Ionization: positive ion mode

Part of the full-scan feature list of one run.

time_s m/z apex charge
965 606.545 9.5e1 -
966 650.599 6.6e1 -
966 576.507 6.6e1 -
967 536.475 6.6e1 1
967 594.542 9.6e1 -
968 616.539 6.6e1 -
968 588.496 6.4e1 -
968 580.534 9.8e1 -
968 620.562 8.7e1 -
968 593.533 6.6e1 -
968 638.607 6.4e1 -
969 538.494 6.8e1 -
969 552.512 6.5e1 -
969 554.519 6.8e1 -
969 662.603 6.3e1 1
970 610.570 8.3e1 -
970 590.522 8.1e1 -
970 582.549 7.6e1 -
970 662.593 7.0e1 1
970 596.563 7.0e1 -
971 336.307 1.1e2 1
971 604.525 7.3e1 -
971 602.517 6.5e1 -
971 578.521 8.6e1 -
971 550.493 7.2e1 -
972 552.506 7.7e1 -
972 624.588 7.4e1 -
973 566.523 9.2e1 -
973 594.549 9.1e1 -
973 622.573 8.0e1 -
973 650.608 7.3e1 -
973 664.613 6.3e1 -
974 634.576 8.4e1 -
974 578.514 9.0e1 -
974 652.613 6.5e1 -
976 648.583 7.3e1 -
976 646.564 7.0e1 -
976 590.522 7.8e1 -
976 630.535 6.6e1 -
977 592.533 9.9e1 -
977 578.519 8.8e1 -
977 650.600 7.1e1 -
978 644.547 6.3e1 -
979 646.574 6.7e1 -
980 580.538 8.7e1 -
980 538.492 6.6e1 -
981 632.557 7.1e1 -
981 624.580 6.7e1 -
981 610.578 6.4e1 -
982 606.552 1.0e2 -
982 616.525 6.3e1 -
982 592.535 8.9e1 -
984 608.560 1.1e2 -
984 622.574 8.9e1 -
984 594.541 8.0e1 -
985 144.984 8.1e1 -
985 604.526 7.5e1 -
985 611.134 7.3e1 -
986 618.541 8.2e1 -
986 650.587 6.9e1 -
987 610.136 1.2e2 -
987 608.564 7.9e1 -
987 101.075 1.6e2 -
988 620.559 8.6e1 -
988 636.586 8.0e1 1
988 590.518 7.2e1 -
988 566.525 6.7e1 -
988 582.553 7.2e1 -
989 562.487 6.3e1 -
990 550.480 6.3e1 -
990 634.571 8.6e1 -
994 566.515 7.6e1 -
994 618.543 6.9e1 -
996 632.562 7.6e1 -
996 594.543 1.0e2 -
997 604.533 6.6e1 -
997 648.586 6.6e1 -
998 596.560 7.5e1 -
998 568.536 6.5e1 -
999 279.149 7.2e1 -
1000 413.236 1.2e3 1
1000 803.471 2.4e2 -
1000 149.023 1.4e2 -
1000 391.262 5.0e2 1
1001 592.535 7.5e1 -
1001 393.273 3.2e2 1
1002 636.579 6.5e1 -
1002 646.568 7.2e1 -
1003 634.565 8.3e1 -
1003 596.555 7.7e1 -
1003 552.499 6.4e1 -
1004 592.528 7.4e1 -
1004 664.610 6.3e1 -
1004 620.558 8.1e1 -
1005 590.517 7.3e1 -
1006 576.498 6.4e1 -
1007 578.512 7.4e1 -
1007 636.588 7.3e1 -
1007 619.538 6.4e1 -
1007 596.562 7.0e1 1
1007 660.580 6.9e1 -
1008 536.129 1.1e2 1
1008 607.539 6.6e1 -
1008 676.604 6.5e1 -
1009 632.563 6.6e1 -
1009 646.574 6.9e1 -
1010 564.501 6.9e1 -
1010 590.510 6.7e1 -
1011 550.489 6.8e1 -
1012 592.534 8.3e1 -
1012 552.507 7.1e1 1
1012 638.600 6.4e1 -
1013 594.545 9.2e1 -
1013 648.586 8.1e1 -
1014 606.545 9.2e1 -
1014 413.241 1.1e2 -
1015 618.534 7.7e1 -
1015 634.573 8.4e1 -
1016 582.544 8.1e1 -
1016 692.620 6.7e1 -
1016 638.592 6.4e1 -
1016 658.573 6.3e1 1
1017 646.564 7.7e1 -
1019 675.615 2.6e2 -
1019 266.164 9.2e1 -
1020 339.318 1.5e3 -
1020 250.168 3.7e2 -
1020 340.336 3.1e2 -
1020 321.300 2.2e2 -
1020 676.622 1.9e2 -
1020 228.188 1.1e2 -
1020 406.300 7.7e1 -
1020 340.333 3.2e2 -
1020 360.307 7.5e1 -
1020 251.176 6.7e1 -
1021 312.310 1.1e2 -
1021 652.602 6.4e1 -
1022 562.489 7.4e1 -
1022 609.554 7.1e1 -
1022 634.568 1.0e2 -
1022 618.542 9.7e1 -
1022 632.554 8.7e1 -
1022 568.533 8.3e1 -
1022 607.548 7.4e1 -
1022 550.488 7.3e1 -
1022 637.578 6.2e1 -
1023 610.565 8.5e1 -
1023 564.507 8.3e1 -
1023 674.596 7.3e1 -
1023 649.578 6.5e1 -
1023 548.473 6.5e1 -
1023 158.964 6.4e1 -
1024 652.602 7.2e1 -
1025 592.530 1.2e2 -
1025 580.532 1.2e2 1
1025 644.561 7.5e1 -
1025 605.522 7.3e1 -
1025 441.270 3.0e2 1
1025 419.292 1.7e2 1
1025 747.468 7.5e1 -
1026 750.458 8.5e2 1
1026 685.380 4.4e2 1
1026 764.469 4.0e2 1
1026 663.401 1.9e2 1
1026 522.464 6.3e1 -
1026 763.451 1.9e2 -
1026 742.436 1.1e2 1
1026 602.513 8.1e1 -
1026 538.488 7.7e1 -
1026 694.440 7.6e1 -
1026 674.588 7.2e1 -
1026 658.571 6.9e1 -
1027 708.452 1.6e2 1
1027 550.486 7.4e1 -
1027 636.581 1.1e2 -
1027 632.549 9.3e1 -
1027 590.518 9.1e1 -
1027 621.565 8.7e1 -
1027 550.492 6.9e1 -
1027 672.579 6.4e1 -
1028 604.526 1.1e2 1
1028 624.588 8.2e1 -
1028 666.626 6.8e1 -
1028 686.592 6.7e1 -
1028 646.574 9.6e1 -
1028 633.557 7.3e1 -
1029 620.558 1.2e2 -
1029 650.599 9.5e1 1
1029 690.617 8.1e1 -
1029 602.522 7.9e1 -
1029 670.566 6.6e1 -
1029 596.557 1.1e2 -
1029 610.570 9.8e1 -
1030 564.501 8.2e1 -
1030 419.287 1.7e2 -
1030 632.559 1.1e2 -
1030 644.548 8.3e1 -
1030 562.489 8.1e1 -
1030 574.484 6.5e1 -
1031 650.586 1.1e2 -
1031 552.508 9.2e1 -
1031 660.582 8.9e1 -
1031 678.606 8.0e1 -
1031 593.533 7.4e1 -
1031 702.616 6.8e1 -
1031 594.539 1.1e2 -
1031 634.575 1.1e2 -
1031 618.540 9.3e1 -
1031 609.562 7.3e1 -
1031 554.520 7.3e1 -
1031 692.630 7.0e1 -
1032 421.304 8.3e1 -
1032 649.589 7.7e1 -
1032 579.517 6.9e1 -
1033 582.550 1.0e2 1
1033 602.509 8.3e1 -
1033 158.966 6.9e1 -
1034 662.604 9.1e1 1
1034 638.589 8.4e1 -
1034 622.579 1.0e2 -
1034 618.548 9.4e1 -
1034 646.576 8.9e1 -
1034 605.533 7.3e1 -
1034 619.543 7.2e1 -
1034 430.890 6.5e1 -
1035 578.520 1.0e2 -
1035 652.611 8.0e1 -
1035 608.561 1.3e2 -
1035 580.530 1.1e2 -
1035 634.566 1.1e2 -
1035 616.520 8.8e1 -
1035 581.532 7.4e1 -
1035 651.592 7.0e1 -
1036 594.546 1.3e2 1
1036 608.554 1.1e2 -
1036 672.579 8.1e1 1
1036 576.502 8.6e1 -
1036 690.612 7.3e1 -
1037 606.544 1.3e2 -
1037 590.516 9.2e1 -
1037 636.580 1.1e2 -
1037 621.555 8.0e1 -
1037 524.482 6.5e1 -
1037 642.540 6.2e1 -
1038 664.607 1.0e2 -
1038 649.579 6.5e1 -
1038 652.598 8.1e1 -
1039 621.385 3.8e2 1
1039 680.604 8.1e1 -
1039 648.584 1.1e2 -
1039 588.500 7.9e1 -
1039 630.540 7.6e1 -
1039 706.639 7.2e1 -
1040 676.608 8.3e1 -
1040 644.558 7.7e1 -
1040 550.493 7.2e1 -
1040 704.630 6.6e1 -
1040 602.515 7.4e1 -
1040 647.571 7.2e1 -
1040 524.477 6.8e1 -
1041 632.560 1.1e2 -
1041 605.527 7.2e1 -
1042 692.628 7.4e1 -
1042 678.620 8.2e1 -
1042 690.619 7.8e1 -
1042 619.535 7.1e1 -
1043 622.577 1.1e2 -
1043 580.537 1.0e2 -
1043 674.591 7.4e1 -
1043 631.535 7.0e1 -
1043 591.513 6.6e1 -
1043 622.387 1.2e2 -
1043 582.551 8.6e1 -
1044 594.550 1.1e2 -
1044 604.525 9.8e1 -
1044 593.525 7.7e1 -
1044 617.523 7.3e1 -
1044 158.963 7.2e1 -
1044 580.531 1.2e2 1
1044 646.569 1.1e2 -
1045 595.551 7.3e1 -
1045 620.552 1.1e2 -
1045 664.607 9.7e1 -
1045 582.547 9.0e1 -
1046 636.580 1.3e2 -
1046 610.571 1.0e2 -
1046 604.534 1.0e2 -
1046 662.600 8.8e1 -
1046 619.543 6.8e1 -
1046 821.467 1.9e2 1
1046 552.505 9.4e1 1
1046 666.598 8.4e1 -
1046 526.486 7.0e1 -
1046 704.614 6.7e1 -
1047 562.482 6.4e1 -
1047 694.638 7.9e1 -
1047 647.564 7.0e1 -
1047 579.512 6.9e1 -
1047 609.553 6.6e1 -
1048 265.955 9.3e1 -
1048 658.564 8.1e1 -
1048 621.562 6.8e1 -
1048 576.497 8.6e1 -
1048 630.545 7.9e1 -
1048 591.520 6.6e1 -
1049 596.559 9.4e1 1
1049 566.515 8.3e1 -
1049 550.490 7.9e1 -
1049 554.518 7.9e1 -
1049 594.542 1.1e2 -
1049 638.583 9.8e1 -
1049 607.537 8.8e1 -
1049 540.507 7.7e1 -
1050 536.475 7.4e1 -
1050 663.593 6.6e1 -
1050 620.561 1.3e2 -
1050 650.600 9.9e1 -
1050 538.495 6.8e1 -
1050 637.588 6.4e1 -
1051 652.605 7.4e1 -
1051 564.501 1.0e2 -
1051 674.599 8.6e1 -
1051 692.635 7.5e1 -
1051 593.531 7.2e1 -
1051 581.531 6.3e1 -
1052 618.553 9.7e1 -
1052 616.531 7.8e1 -
1052 602.517 6.4e1 -
1052 648.581 1.1e2 -
1052 620.552 1.0e2 -
1052 647.563 6.9e1 -
1052 619.541 6.6e1 -
1053 592.532 1.1e2 -
1053 688.600 7.4e1 -
1053 676.601 8.6e1 -
1053 633.552 6.9e1 -
1053 694.610 6.5e1 -
1054 646.564 1.2e2 -
1054 578.512 8.5e1 -
1054 606.547 1.1e2 -
1054 660.580 9.4e1 -
1054 623.569 8.0e1 -
1055 604.530 8.4e1 -
1055 624.583 8.0e1 -
1055 596.553 8.9e1 -
1056 590.520 6.7e1 -
1056 144.981 3.2e2 -
1057 146.982 1.7e2 -
1057 103.961 8.1e1 -
1058 620.550 9.0e1 -
1058 265.953 1.2e2 -
1058 708.615 6.7e1 -
1060 638.577 6.7e1 -
1060 702.807 1.8e2 -
1060 1042.710 9.0e1 -
1060 566.524 7.0e1 -
1061 974.720 1.0e2 -
1061 809.795 6.9e1 -
1061 673.841 6.2e1 -
1061 226.944 3.7e2 -
1061 158.964 1.8e2 -
1061 362.909 1.5e2 -
1061 594.547 9.2e1 -
1061 1110.682 6.8e1 -
1062 770.782 2.0e2 -
1062 838.768 1.4e2 -
1062 802.716 7.2e1 -
1062 720.637 6.7e1 -
1062 430.886 2.8e2 -
1062 634.825 1.8e2 -
1062 906.744 1.3e2 -
1062 469.896 8.2e1 -
1062 666.591 6.2e1 -
1063 566.844 1.8e2 -
1063 498.867 1.6e2 -
1063 620.552 9.6e1 -
1063 619.533 6.8e1 -
1063 647.563 6.6e1 -
1063 686.583 6.3e1 -
1064 621.552 7.5e1 -
1064 644.545 7.2e1 -
1064 658.563 7.1e1 -
1064 672.578 6.7e1 -
1064 674.581 8.2e1 1
1065 610.566 7.8e1 -
1065 596.560 7.0e1 -
1065 608.550 9.9e1 -
1065 638.591 8.5e1 -
1065 590.512 7.8e1 -
1065 644.557 7.0e1 -
1065 616.525 6.7e1 -
1066 648.579 1.0e2 -
1066 564.504 7.2e1 -
1066 576.501 6.8e1 -
1066 631.522 6.5e1 -
1067 838.754 1.1e2 -
1067 606.544 9.8e1 -
1067 580.527 9.2e1 -
1067 562.492 6.6e1 -
1067 594.538 1.0e2 1
